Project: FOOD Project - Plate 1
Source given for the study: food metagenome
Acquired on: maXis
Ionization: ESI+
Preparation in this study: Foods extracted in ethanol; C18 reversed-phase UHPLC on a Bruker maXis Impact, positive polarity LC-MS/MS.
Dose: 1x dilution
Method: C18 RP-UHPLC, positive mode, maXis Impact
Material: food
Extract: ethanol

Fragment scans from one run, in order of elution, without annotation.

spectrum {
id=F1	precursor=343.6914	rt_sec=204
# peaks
70.065; 64
71.068; 3
98.058; 3
112.084; 33
113.068; 4
113.085; 2
115.083; 5
120.078; 11
127.083; 20
129.110; 2
139.092; 4
140.078; 8
142.093; 5
152.078; 3
154.093; 8
155.077; 25
157.104; 17
169.103; 53
170.107; 5
172.105; 3
180.073; 2
183.143; 4
186.128; 33
187.133; 4
197.097; 31
198.100; 3
207.107; 2
214.123; 100
215.125; 12
217.127; 19
229.147; 31
230.149; 3
274.146; 5
294.147; 5
310.187; 4
311.172; 12
}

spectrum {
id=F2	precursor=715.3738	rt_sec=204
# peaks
86.095; 27
183.107; 18
200.133; 37
211.101; 15
216.091; 12
226.075; 15
228.127; 100
229.129; 11
244.085; 77
245.087; 10
245.178; 14
339.155; 14
340.139; 14
357.165; 77
358.124; 39
358.168; 13
359.216; 10
369.092; 11
409.158; 18
425.224; 11
426.183; 19
443.209; 14
454.178; 37
455.180; 10
471.204; 88
472.202; 25
488.255; 11
522.239; 12
539.264; 21
556.290; 32
557.290; 11
567.258; 25
584.284; 79
585.281; 28
698.350; 18
715.374; 58
}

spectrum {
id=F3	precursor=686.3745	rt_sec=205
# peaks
70.065; 4
86.096; 2
112.084; 2
129.098; 4
155.078; 1
157.103; 4
166.082; 2
169.104; 3
169.128; 3
185.160; 4
197.097; 4
197.123; 2
213.153; 5
217.126; 3
226.148; 5
229.147; 9
230.149; 1
231.115; 1
245.118; 2
263.131; 15
264.134; 2
326.161; 2
326.195; 2
327.197; 2
328.205; 2
413.216; 3
441.208; 2
458.236; 1
464.738; 2
556.271; 2
573.296; 7
574.297; 2
669.350; 8
670.351; 3
684.369; 3
686.375; 100
}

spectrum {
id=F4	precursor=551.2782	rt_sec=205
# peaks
70.066; 43
84.044; 7
84.080; 12
102.054; 8
104.052; 21
110.070; 18
115.085; 8
120.079; 13
129.100; 42
136.074; 26
158.097; 55
166.083; 11
169.131; 27
181.094; 9
195.109; 6
197.125; 11
200.136; 10
203.118; 100
204.120; 12
209.088; 6
217.129; 16
226.151; 53
227.154; 7
229.150; 23
231.116; 27
245.123; 8
263.134; 94
264.137; 17
266.156; 20
326.167; 11
326.201; 32
345.196; 6
363.207; 7
376.192; 6
389.210; 8
498.250; 7
}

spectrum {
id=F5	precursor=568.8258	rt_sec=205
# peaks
70.066; 25
115.085; 8
127.084; 13
129.101; 10
136.074; 8
141.100; 22
147.110; 7
169.095; 21
169.131; 100
170.134; 12
186.121; 91
187.123; 8
197.125; 43
198.122; 16
213.083; 11
214.114; 10
226.114; 58
226.151; 8
230.109; 46
231.166; 9
241.077; 12
243.129; 13
244.161; 48
245.164; 8
328.217; 42
329.219; 8
338.128; 39
339.132; 7
339.196; 31
371.186; 8
409.201; 14
437.193; 8
462.273; 25
462.775; 17
468.236; 50
469.240; 12
}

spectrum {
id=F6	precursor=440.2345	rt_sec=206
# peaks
70.066; 56
72.082; 9
84.044; 8
84.081; 10
86.096; 11
98.059; 8
102.054; 8
104.052; 11
110.070; 12
115.085; 6
120.079; 49
126.053; 9
129.100; 34
136.074; 21
143.116; 13
158.097; 26
169.130; 7
183.146; 29
195.110; 6
199.104; 11
203.118; 34
211.140; 23
217.129; 29
218.132; 5
226.151; 24
227.099; 18
229.150; 100
230.153; 12
231.119; 13
245.124; 9
263.135; 8
266.156; 9
276.147; 6
326.201; 77
327.204; 15
389.212; 6
}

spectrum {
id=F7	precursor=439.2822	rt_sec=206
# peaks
70.066; 50
72.082; 8
84.044; 8
84.080; 12
86.096; 10
98.059; 9
102.053; 9
104.052; 12
110.070; 13
115.085; 5
116.069; 4
120.079; 44
126.053; 10
129.100; 33
136.073; 21
143.116; 10
158.097; 24
169.130; 7
183.146; 36
195.109; 5
199.104; 10
203.118; 36
211.140; 26
217.129; 26
226.151; 25
227.098; 17
229.150; 100
230.154; 14
231.117; 13
245.124; 8
263.134; 9
266.155; 9
287.144; 4
326.201; 82
327.204; 14
389.210; 6
}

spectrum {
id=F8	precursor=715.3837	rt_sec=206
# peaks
86.096; 30
129.100; 14
136.074; 21
183.110; 25
200.135; 29
211.105; 16
216.095; 14
216.119; 30
226.079; 16
227.096; 20
228.130; 100
244.088; 71
244.122; 14
263.133; 22
339.160; 13
340.145; 16
341.103; 16
341.175; 26
357.169; 69
358.128; 42
359.221; 15
409.162; 22
425.230; 13
426.191; 22
443.214; 13
454.186; 37
471.210; 74
472.208; 19
522.249; 13
539.270; 18
556.297; 28
567.265; 21
584.293; 58
585.287; 28
713.410; 26
715.385; 50
}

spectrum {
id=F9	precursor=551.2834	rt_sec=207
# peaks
70.066; 47
84.045; 6
84.081; 13
102.055; 9
104.053; 22
110.071; 20
115.086; 7
120.080; 13
129.101; 45
136.075; 28
158.099; 54
166.085; 10
169.132; 27
181.095; 10
197.126; 11
200.138; 7
203.119; 100
204.122; 13
209.090; 6
217.131; 16
226.153; 56
227.155; 7
229.152; 18
231.119; 28
245.126; 8
263.137; 88
264.140; 14
266.158; 22
326.169; 11
326.204; 27
345.200; 6
363.210; 7
376.195; 6
377.190; 6
389.214; 8
498.255; 8
}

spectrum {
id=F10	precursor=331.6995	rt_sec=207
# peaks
70.067; 17
86.097; 73
87.056; 12
98.023; 9
110.023; 23
112.087; 28
113.107; 34
115.086; 16
120.080; 48
138.091; 13
141.101; 72
155.117; 39
156.114; 9
158.091; 15
166.085; 37
171.111; 11
175.118; 64
183.112; 21
183.136; 17
185.102; 16
200.138; 26
209.163; 11
237.157; 8
253.163; 62
254.167; 9
262.153; 11
263.137; 19
270.190; 13
271.174; 14
280.172; 9
288.200; 100
289.203; 15
305.158; 66
306.161; 11
322.184; 88
323.187; 15
}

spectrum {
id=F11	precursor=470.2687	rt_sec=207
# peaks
70.067; 17
86.097; 51
112.086; 7
116.070; 48
119.048; 6
127.086; 17
129.065; 6
136.075; 100
137.078; 10
143.117; 6
155.080; 34
169.132; 15
171.111; 6
175.118; 15
185.163; 9
197.126; 6
217.132; 6
226.079; 6
226.154; 6
240.156; 15
249.157; 14
254.148; 6
258.105; 11
263.136; 6
271.174; 7
294.143; 8
313.689; 15
336.200; 7
342.199; 7
353.225; 6
371.188; 6
382.252; 8
385.218; 7
393.219; 7
410.247; 17
467.267; 7
}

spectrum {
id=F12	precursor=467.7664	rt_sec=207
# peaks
70.067; 22
86.097; 53
112.087; 9
116.070; 52
120.079; 6
127.086; 18
136.075; 100
137.078; 10
143.117; 6
155.081; 38
169.132; 17
175.117; 14
185.163; 7
197.102; 7
197.127; 9
214.153; 6
217.131; 8
226.080; 8
226.153; 6
240.095; 7
240.156; 14
249.157; 16
254.148; 6
258.106; 10
263.136; 7
271.175; 8
294.143; 9
311.170; 6
313.690; 15
336.199; 7
342.201; 8
353.226; 7
382.253; 11
385.219; 6
393.220; 9
410.246; 19
}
